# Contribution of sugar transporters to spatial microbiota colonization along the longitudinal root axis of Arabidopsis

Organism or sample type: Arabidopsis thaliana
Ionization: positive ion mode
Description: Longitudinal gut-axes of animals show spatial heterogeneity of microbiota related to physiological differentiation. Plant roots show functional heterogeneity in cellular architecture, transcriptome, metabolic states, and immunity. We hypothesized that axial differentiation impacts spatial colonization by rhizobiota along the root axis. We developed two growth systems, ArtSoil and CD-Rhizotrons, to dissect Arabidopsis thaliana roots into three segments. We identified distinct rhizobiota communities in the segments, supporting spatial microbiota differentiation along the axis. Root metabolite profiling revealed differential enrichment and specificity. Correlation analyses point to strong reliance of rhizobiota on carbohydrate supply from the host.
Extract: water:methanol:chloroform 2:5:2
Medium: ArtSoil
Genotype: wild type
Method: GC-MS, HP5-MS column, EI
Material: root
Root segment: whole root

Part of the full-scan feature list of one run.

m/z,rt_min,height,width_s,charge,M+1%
149.131,16.79,8.5e3,2,-,-
105.070,16.79,8.1e3,2,-,-
119.085,16.79,6.6e3,2,-,-
173.129,16.79,3.9e3,2,-,-
93.070,16.79,2.4e4,2,-,-
335.243,16.79,8.4e3,2,1,29
131.082,16.79,7.0e3,2,-,-
122.108,16.79,5.5e3,2,-,-
163.146,16.79,3.7e3,2,-,-
357.116,16.81,4.5e3,2,1,30
337.258,16.84,9.7e3,2,1,26
364.183,16.84,8.3e3,2,-,-
262.230,16.84,4.9e3,2,1,23
262.131,16.84,4.0e3,2,-,-
217.104,16.84,1.3e4,2,1,25
364.180,16.84,7.5e3,2,-,-
394.185,16.84,6.4e3,2,1,42
189.078,16.84,5.1e3,2,1,23
365.186,16.84,4.1e3,2,-,-
305.137,16.84,4.0e3,1,-,-
393.180,16.84,4.0e3,2,-,-
357.173,16.86,1.6e4,2,1,33
221.086,16.87,5.5e3,3,-,-
217.103,16.89,4.5e3,2,-,-
312.271,16.93,8.4e3,2,-,-
78.028,16.93,4.7e3,11,-,-
128.054,16.93,3.9e3,2,-,-
297.226,16.93,1.6e4,1,1,24
61.011,16.93,1.5e4,1,-,-
111.081,16.93,1.1e4,1,-,-
187.115,16.93,1.1e4,1,-,-
227.148,16.93,7.3e3,1,-,-
327.277,16.93,6.1e3,1,1,25
71.085,16.93,5.9e3,2,-,-
112.089,16.93,5.6e3,2,-,-
157.070,16.93,4.8e3,2,-,-
107.085,16.93,4.6e3,2,-,-
105.037,16.93,4.0e3,2,-,-
70.075,16.93,3.7e3,1,-,-
154.135,16.93,3.4e3,1,-,-
201.131,16.93,3.6e4,1,-,-
185.100,16.93,2.8e4,1,1,16
69.070,16.93,2.8e4,2,-,-
313.259,16.93,2.7e4,1,1,27
143.053,16.93,2.4e4,2,-,-
257.194,16.93,2.1e4,1,1,26
133.067,16.93,2.1e4,2,-,-
81.070,16.93,2.1e4,1,-,-
95.085,16.93,1.9e4,2,-,-
67.054,16.93,1.8e4,2,-,-
98.073,16.93,1.7e4,1,-,-
83.085,16.93,1.5e4,1,-,-
171.085,16.93,1.4e4,2,1,16
297.294,16.93,1.2e4,1,1,27
72.040,16.93,1.2e4,2,-,-
97.099,16.93,1.1e4,2,-,-
243.177,16.93,1.1e4,1,-,-
159.084,16.93,1.1e4,1,1,17
271.210,16.93,1.0e4,1,1,25
299.241,16.93,9.6e3,1,1,27
241.163,16.93,9.2e3,2,1,24
215.147,16.93,8.9e3,2,1,25
85.048,16.93,7.9e3,1,-,-
97.065,16.93,7.9e3,2,-,-
109.101,16.93,7.7e3,1,-,-
69.032,16.93,7.3e3,2,-,-
93.069,16.93,6.9e3,2,-,-
84.057,16.93,6.2e3,2,-,-
255.179,16.93,6.0e3,2,1,26
99.065,16.93,5.9e3,2,-,-
111.112,16.93,5.4e3,1,-,-
199.116,16.93,5.2e3,2,-,-
229.162,16.93,5.2e3,2,-,-
223.206,16.93,5.1e3,2,-,-
83.050,16.93,4.9e3,2,-,-
173.100,16.93,4.7e3,1,-,-
285.226,16.93,4.6e3,2,1,32
340.281,16.93,4.6e3,1,-,-
121.101,16.93,4.6e3,1,-,-
311.242,16.93,4.5e3,2,-,-
135.116,16.93,4.4e3,2,-,-
188.121,16.93,4.2e3,2,-,-
283.210,16.93,4.2e3,2,-,-
96.088,16.93,4.1e3,2,-,-
213.131,16.93,4.0e3,2,1,26
89.042,16.94,5.1e3,2,1,12
204.100,16.97,9.1e3,3,-,-
156.062,16.97,6.6e3,1,-,-
218.103,16.97,3.9e3,2,-,-
407.094,16.97,2.6e4,2,1,33
398.117,16.97,2.3e4,2,1,31
255.087,16.97,2.1e4,2,1,24
344.151,16.97,2.0e4,2,-,-
191.092,16.97,2.0e4,2,1,21
369.114,16.97,1.9e4,2,-,-
271.117,16.97,1.5e4,2,-,-
243.065,16.97,1.5e4,1,-,-
239.056,16.97,1.4e4,2,-,-
133.014,16.97,1.4e4,2,-,-
497.144,16.97,1.4e4,2,1,40
270.111,16.97,1.3e4,2,-,-
373.092,16.97,1.2e4,2,1,32
345.145,16.97,1.2e4,2,1,28
394.122,16.97,1.1e4,2,-,-
73.124,16.97,1.1e4,1,-,-
317.118,16.97,1.1e4,2,-,-
133.046,16.97,1.0e4,2,-,-
370.118,16.97,1.0e4,2,-,-
305.143,16.97,9.7e3,2,-,-
387.143,16.97,9.6e3,2,1,39
285.024,16.97,7.5e3,2,1,24
389.128,16.97,7.5e3,2,1,31
433.208,16.97,7.4e3,2,-,-
225.049,16.97,6.9e3,2,1,20
109.029,16.97,5.3e3,2,-,-
395.127,16.97,4.9e3,2,-,-
155.054,16.97,4.5e3,2,-,-
306.146,16.97,4.2e3,2,-,-
374.092,16.97,4.2e3,2,-,-
111.027,16.97,3.8e3,2,-,-
189.076,16.97,3.7e3,2,-,-
314.094,16.97,3.6e3,2,-,-
180.955,16.97,3.5e3,2,-,-
434.207,16.97,3.5e3,2,-,-
422.117,16.97,3.6e4,2,1,40
243.121,16.97,2.8e4,1,-,-
217.103,16.97,1.5e4,3,-,-
242.115,16.97,1.4e4,2,-,-
318.148,16.97,1.3e4,2,-,-
308.067,16.97,1.0e4,2,1,26
131.036,16.97,9.9e3,2,-,-
81.033,16.97,9.0e3,2,-,-
244.118,16.97,7.0e3,2,-,-
229.033,16.97,6.2e3,2,-,-
432.202,16.97,5.7e3,2,-,-
181.068,16.97,5.2e3,2,-,-
169.069,16.97,5.2e3,2,1,20
367.099,16.97,4.9e3,2,1,30
319.148,16.97,4.7e3,2,1,35
272.117,16.97,4.6e3,2,-,-
327.126,16.97,4.2e3,2,-,-
113.041,16.97,4.2e3,2,-,-
371.117,16.97,4.2e3,2,1,34
469.149,16.97,3.9e3,2,-,-
381.114,16.97,3.8e3,2,-,-
383.112,16.98,4.3e3,2,1,35
221.084,16.98,3.9e3,2,-,-
414.207,16.99,2.0e4,1,1,35
325.141,16.99,4.3e3,2,-,-
156.082,17.00,5.9e3,1,-,-
334.146,17.07,1.5e4,2,-,-
221.086,17.07,3.8e3,3,-,-
334.147,17.07,1.7e4,2,-,-
103.057,17.07,1.4e4,2,1,10
394.184,17.07,1.1e4,2,1,43
172.097,17.07,9.6e3,2,-,-
335.143,17.07,7.8e3,2,1,25
364.180,17.07,7.2e3,2,-,-
189.076,17.07,6.3e3,3,-,-
365.184,17.07,5.2e3,2,-,-
393.178,17.07,5.0e3,2,-,-
191.091,17.07,3.8e3,3,-,-
305.137,17.07,5.0e3,2,-,-
143.052,17.07,3.5e3,2,-,-
81.034,17.09,1.3e4,2,1,6
331.158,17.09,9.9e3,2,1,33
233.103,17.09,3.9e3,2,-,-
204.100,17.10,5.1e3,4,-,-
206.077,17.12,4.0e3,2,-,-
252.178,17.15,4.9e3,1,-,-
135.056,17.16,7.6e3,2,-,-
110.060,17.16,7.0e3,2,-,-
202.091,17.16,5.1e3,2,-,-
158.065,17.16,4.6e3,2,-,-
84.044,17.16,1.6e4,2,1,11
130.034,17.16,6.6e3,2,-,-
78.027,17.16,4.5e3,20,-,-
69.042,17.16,3.5e3,2,-,-
252.117,17.17,5.4e3,2,-,-
145.088,17.17,3.9e3,2,-,-
295.103,17.17,2.8e4,2,1,31
415.038,17.17,2.3e4,2,1,40
267.002,17.17,2.3e4,2,-,-
503.108,17.17,1.9e4,1,1,50
326.971,17.17,1.7e4,2,1,29
149.055,17.17,1.7e4,2,1,14
324.990,17.17,1.4e4,1,1,33
265.025,17.17,1.0e4,2,-,-
534.976,17.17,1.0e4,1,-,-
369.122,17.17,9.9e3,2,1,36
460.958,17.17,9.3e3,1,1,38
475.006,17.17,8.5e3,2,1,46
489.058,17.17,7.9e3,2,1,52
339.040,17.17,7.3e3,1,1,33
205.057,17.17,7.2e3,1,-,-
458.976,17.17,7.1e3,2,1,48
279.072,17.17,6.8e3,2,-,-
268.002,17.17,5.7e3,1,-,-
131.068,17.17,5.6e3,1,-,-
651.147,17.17,5.6e3,1,1,63
